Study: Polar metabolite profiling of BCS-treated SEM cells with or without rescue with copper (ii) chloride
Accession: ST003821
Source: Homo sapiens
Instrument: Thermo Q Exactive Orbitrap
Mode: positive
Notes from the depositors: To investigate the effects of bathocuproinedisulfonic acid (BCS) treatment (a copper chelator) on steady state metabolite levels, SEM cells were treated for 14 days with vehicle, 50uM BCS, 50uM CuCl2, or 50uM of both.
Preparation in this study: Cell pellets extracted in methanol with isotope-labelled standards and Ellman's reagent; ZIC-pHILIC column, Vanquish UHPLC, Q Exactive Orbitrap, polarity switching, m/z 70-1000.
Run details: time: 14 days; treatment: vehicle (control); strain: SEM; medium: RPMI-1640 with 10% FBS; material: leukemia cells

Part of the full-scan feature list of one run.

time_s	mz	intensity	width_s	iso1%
216	127.086	3.2e6	7	-
216	152.070	8.4e5	15	-
218	450.932	1.2e7	25	17
219	477.949	8.2e6	50	18
221	113.071	6.5e6	15	6
221	232.154	5.6e6	25	11
221	127.087	3.5e6	10	6
221	187.060	1.4e6	25	10
221	846.897	9.9e5	20	41
224	213.087	1.2e6	34	-
224	213.098	8.2e5	45	11
225	445.951	1.3e6	64	-
227	257.077	9.3e6	55	-
227	448.975	3.2e6	80	-
227	99.055	3.0e6	13	3
231	445.976	1.6e8	77	18
231	143.081	3.7e6	19	7
235	446.009	1.0e6	77	-
238	171.076	3.5e6	23	-
238	180.087	1.9e6	28	8
238	449.967	8.4e5	67	-
244	172.060	3.2e6	22	-
247	112.039	8.6e5	9	-
249	410.939	2.6e6	74	18
253	841.941	1.4e6	61	39
254	114.091	1.2e6	42	-
257	258.080	1.2e6	55	-
259	155.081	1.5e6	19	10
259	141.066	1.1e6	12	8
263	125.071	9.2e5	20	-
265	122.096	9.7e5	54	-
267	143.081	1.3e7	22	6
267	114.066	1.5e6	6	-
269	89.996	1.0e6	17	-
270	157.097	2.5e6	36	8
276	117.085	2.6e6	16	5
278	129.066	5.8e6	16	6
278	114.066	3.7e6	15	4
282	89.996	1.3e6	19	-
289	148.060	4.2e6	50	-
297	201.087	2.7e6	23	11
298	171.076	9.7e5	9	-
299	544.033	1.1e6	48	-
299	414.027	1.1e6	22	-
299	120.065	8.0e5	52	-
304	220.118	5.9e6	80	-
304	171.076	1.7e6	16	9
304	89.996	1.5e6	9	-
304	231.097	8.2e5	31	9
305	88.076	1.7e6	6	6
305	185.092	8.0e5	26	-
308	187.108	2.0e6	26	11
310	129.105	2.1e7	22	-
310	166.086	1.4e7	19	10
310	120.081	7.4e6	10	7
310	88.076	2.2e6	7	4
311	176.113	3.5e7	20	-
311	175.110	2.7e6	20	-
311	128.101	1.4e6	20	-
313	202.071	1.8e6	19	10
314	173.092	4.3e6	7	-
320	89.996	1.4e6	16	-
323	173.092	7.7e6	15	8
326	139.119	1.7e6	6	-
326	89.996	1.4e6	9	-
329	130.159	1.3e6	15	9
333	414.004	3.5e8	79	18
333	809.972	3.4e7	79	37
333	378.967	4.4e6	79	16
333	89.997	1.6e6	17	-
333	192.087	1.3e6	16	-
336	92.110	2.5e6	7	-
336	122.096	1.0e6	89	-
340	132.102	1.7e7	17	-
340	139.119	1.6e7	19	-
340	86.096	3.6e6	13	-
342	528.074	8.9e5	23	27
343	92.110	2.4e6	12	-
343	414.033	2.0e6	77	18
345	118.086	4.3e6	6	-
350	413.993	6.3e6	41	-
350	204.123	1.3e6	23	14
350	89.997	1.3e6	6	-
350	413.967	1.1e6	79	-
352	120.065	1.2e6	7	-
353	398.975	2.0e6	10	16
353	353.115	1.8e6	7	16
353	203.055	9.6e5	45	10
353	141.066	8.8e5	9	-
356	364.988	1.5e6	90	15
356	301.048	1.5e6	16	14
356	217.118	1.0e6	15	11
358	139.119	2.5e7	9	-
358	215.055	7.2e6	32	10
358	197.044	1.2e6	20	12
359	118.086	6.3e7	15	0
359	168.011	2.3e6	40	-
359	367.003	9.0e5	18	16
361	119.090	3.8e6	16	3
361	351.009	1.7e6	42	-
